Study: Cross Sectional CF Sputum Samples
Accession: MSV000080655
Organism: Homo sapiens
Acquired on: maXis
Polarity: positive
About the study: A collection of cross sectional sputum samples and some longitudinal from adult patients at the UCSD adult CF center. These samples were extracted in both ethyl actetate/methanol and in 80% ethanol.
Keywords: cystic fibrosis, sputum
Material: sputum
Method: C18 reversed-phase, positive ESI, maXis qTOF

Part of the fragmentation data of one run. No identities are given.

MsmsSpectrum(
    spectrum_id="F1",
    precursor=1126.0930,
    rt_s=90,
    ions=[
    (95.945,9),
    (132.870,9),
    (146.035,18),
    (147.084,10),
    (171.144,10),
    (185.107,9),
    (188.005,11),
    (188.048,52),
    (188.108,10),
    (189.056,9),
    (189.075,10),
    (198.061,11),
    (203.031,12),
    (204.166,12),
    (205.075,100),
    (206.080,14),
    (214.037,9),
    (215.054,10),
    (307.027,10),
    (333.166,11),
    (411.171,10),
    (583.279,9),
    (629.272,12),
    (750.325,11),
    (768.390,12),
    (922.006,45),
    (1046.705,9),
    (1078.757,11)
]
)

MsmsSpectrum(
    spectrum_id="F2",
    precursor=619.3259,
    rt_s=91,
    ions=[
    (101.110,35),
    (136.034,35),
    (140.056,37),
    (147.048,41),
    (151.073,35),
    (156.050,36),
    (187.084,40),
    (223.084,39),
    (230.102,85),
    (231.079,83),
    (243.117,43),
    (269.140,36),
    (301.717,38),
    (314.118,44),
    (321.051,40),
    (371.105,35),
    (371.208,40),
    (373.226,43),
    (374.103,35),
    (375.106,35),
    (401.124,37),
    (415.415,44),
    (417.139,38),
    (489.132,42),
    (540.009,78),
    (558.002,37),
    (575.317,48),
    (619.318,100)
]
)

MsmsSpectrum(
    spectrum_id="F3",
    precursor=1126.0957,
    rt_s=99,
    ions=[
    (112.933,9),
    (117.024,10),
    (144.050,8),
    (146.030,8),
    (187.065,10),
    (188.046,72),
    (189.050,8),
    (205.076,100),
    (206.081,18),
    (275.076,9),
    (296.139,9),
    (362.221,10),
    (396.107,9),
    (425.151,9),
    (432.214,10),
    (450.059,10),
    (463.168,8),
    (504.279,9),
    (533.300,8),
    (549.773,9),
    (560.189,8),
    (582.319,8),
    (591.228,8),
    (741.351,10),
    (898.222,8),
    (922.003,20),
    (922.115,8),
    (922.995,11)
]
)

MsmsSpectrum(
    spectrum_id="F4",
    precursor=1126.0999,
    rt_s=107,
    ions=[
    (146.033,8),
    (159.062,7),
    (168.948,6),
    (172.954,8),
    (179.833,5),
    (188.047,67),
    (189.051,10),
    (204.797,6),
    (205.027,6),
    (205.076,100),
    (206.078,12),
    (267.096,5),
    (324.076,6),
    (462.299,6),
    (469.172,7),
    (483.258,5),
    (523.194,7),
    (528.185,6),
    (533.227,6),
    (612.264,5),
    (624.310,5),
    (632.277,6),
    (701.275,6),
    (715.295,6),
    (744.255,5),
    (903.514,5),
    (922.007,23),
    (922.102,7)
]
)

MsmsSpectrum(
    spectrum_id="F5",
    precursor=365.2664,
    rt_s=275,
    ions=[
    (126.022,29),
    (127.032,17),
    (128.034,12),
    (129.978,8),
    (145.085,10),
    (148.983,12),
    (149.034,11),
    (183.145,12),
    (205.102,9),
    (212.093,10),
    (216.096,8),
    (217.139,14),
    (233.122,8),
    (233.172,12),
    (240.213,100),
    (241.216,14),
    (243.054,10),
    (243.113,8),
    (247.006,10),
    (262.195,27),
    (263.118,15),
    (263.199,7),
    (264.251,11),
    (307.254,46),
    (308.267,9),
    (309.254,11),
    (321.194,9),
    (334.127,10)
]
)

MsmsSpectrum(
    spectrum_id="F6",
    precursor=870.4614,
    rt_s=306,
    ions=[
    (86.059,2),
    (213.144,1),
    (262.125,2),
    (263.129,2),
    (311.257,1),
    (316.135,3),
    (415.202,3),
    (437.182,5),
    (453.099,2),
    (453.161,100),
    (453.229,3),
    (454.163,34),
    (455.161,12),
    (456.163,2),
    (463.214,1),
    (464.217,1),
    (475.256,1),
    (532.268,1),
    (587.808,1),
    (590.271,2),
    (591.264,1),
    (611.802,3),
    (668.346,2),
    (693.885,1),
    (704.339,1),
    (717.879,3),
    (718.380,2),
    (774.428,1)
]
)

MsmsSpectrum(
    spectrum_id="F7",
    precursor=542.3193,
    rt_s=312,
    ions=[
    (86.060,9),
    (93.030,8),
    (96.046,9),
    (104.073,37),
    (113.044,7),
    (119.052,12),
    (124.971,7),
    (127.056,7),
    (133.072,8),
    (146.958,8),
    (149.071,8),
    (169.039,9),
    (184.052,100),
    (185.052,15),
    (188.051,7),
    (202.055,8),
    (204.046,7),
    (265.256,9),
    (269.101,8),
    (333.226,7),
    (336.245,7),
    (343.115,7),
    (373.026,8),
    (454.201,7),
    (481.235,9),
    (482.223,7),
    (490.363,8),
    (524.290,9)
]
)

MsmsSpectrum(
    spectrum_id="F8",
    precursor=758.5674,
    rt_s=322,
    ions=[
    (86.059,6),
    (120.046,10),
    (133.054,5),
    (138.026,6),
    (145.039,7),
    (172.852,5),
    (173.111,5),
    (184.049,100),
    (185.050,10),
    (185.140,6),
    (187.120,5),
    (202.052,5),
    (203.050,5),
    (204.064,8),
    (215.119,6),
    (250.285,6),
    (261.032,5),
    (292.086,6),
    (299.155,5),
    (316.305,6),
    (329.152,5),
    (337.270,5),
    (339.201,6),
    (346.174,5),
    (437.189,15),
    (439.194,5),
    (542.325,5),
    (568.339,5)
]
)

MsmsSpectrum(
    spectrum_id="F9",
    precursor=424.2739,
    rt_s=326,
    ions=[
    (84.042,15),
    (89.089,10),
    (95.049,14),
    (97.064,11),
    (98.952,10),
    (120.059,13),
    (124.972,11),
    (129.070,13),
    (129.996,13),
    (132.172,11),
    (136.002,14),
    (142.061,18),
    (149.066,9),
    (170.015,13),
    (184.047,11),
    (201.115,11),
    (205.078,13),
    (227.039,10),
    (252.251,100),
    (253.256,36),
    (270.262,28),
    (270.302,13),
    (271.255,10),
    (285.148,10),
    (332.280,13),
    (350.232,20),
    (366.817,10),
    (380.190,14)
]
)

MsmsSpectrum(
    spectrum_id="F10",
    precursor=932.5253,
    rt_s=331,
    ions=[
    (86.059,4),
    (136.050,3),
    (146.952,4),
    (202.142,3),
    (234.106,3),
    (234.779,3),
    (313.266,5),
    (339.276,10),
    (367.133,3),
    (415.207,5),
    (426.837,3),
    (433.226,9),
    (436.261,4),
    (454.281,4),
    (459.237,15),
    (461.172,3),
    (476.267,35),
    (476.321,6),
    (477.268,10),
    (518.315,100),
    (518.384,8),
    (519.319,21),
    (520.320,6),
    (522.289,3),
    (522.385,3),
    (592.329,4),
    (593.334,6),
    (621.318,3)
]
)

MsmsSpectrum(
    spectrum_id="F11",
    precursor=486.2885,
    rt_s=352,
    ions=[
    (76.900,10),
    (85.064,12),
    (95.049,13),
    (105.080,13),
    (120.937,15),
    (133.074,12),
    (140.038,12),
    (151.114,12),
    (154.981,11),
    (176.968,53),
    (177.972,12),
    (201.098,11),
    (213.125,11),
    (219.122,11),
    (231.195,13),
    (239.213,12),
    (257.208,11),
    (313.259,77),
    (314.267,20),
    (363.280,12),
    (365.310,13),
    (378.444,11),
    (443.246,100),
    (444.244,22),
    (445.253,23),
    (470.301,13),
    (484.263,11),
    (486.295,11)
]
)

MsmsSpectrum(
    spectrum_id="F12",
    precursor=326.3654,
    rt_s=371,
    ions=[
    (71.890,3),
    (76.081,2),
    (97.008,2),
    (100.077,4),
    (107.132,3),
    (109.067,3),
    (132.999,3),
    (151.122,3),
    (160.989,3),
    (165.956,3),
    (170.168,3),
    (179.090,3),
    (184.067,2),
    (184.181,7),
    (186.156,3),
    (186.199,36),
    (187.201,8),
    (196.052,2),
    (197.078,3),
    (237.127,3),
    (264.254,2),
    (264.277,3),
    (268.245,5),
    (273.766,3),
    (293.194,3),
    (310.333,2),
    (314.979,3),
    (326.366,100)
]
)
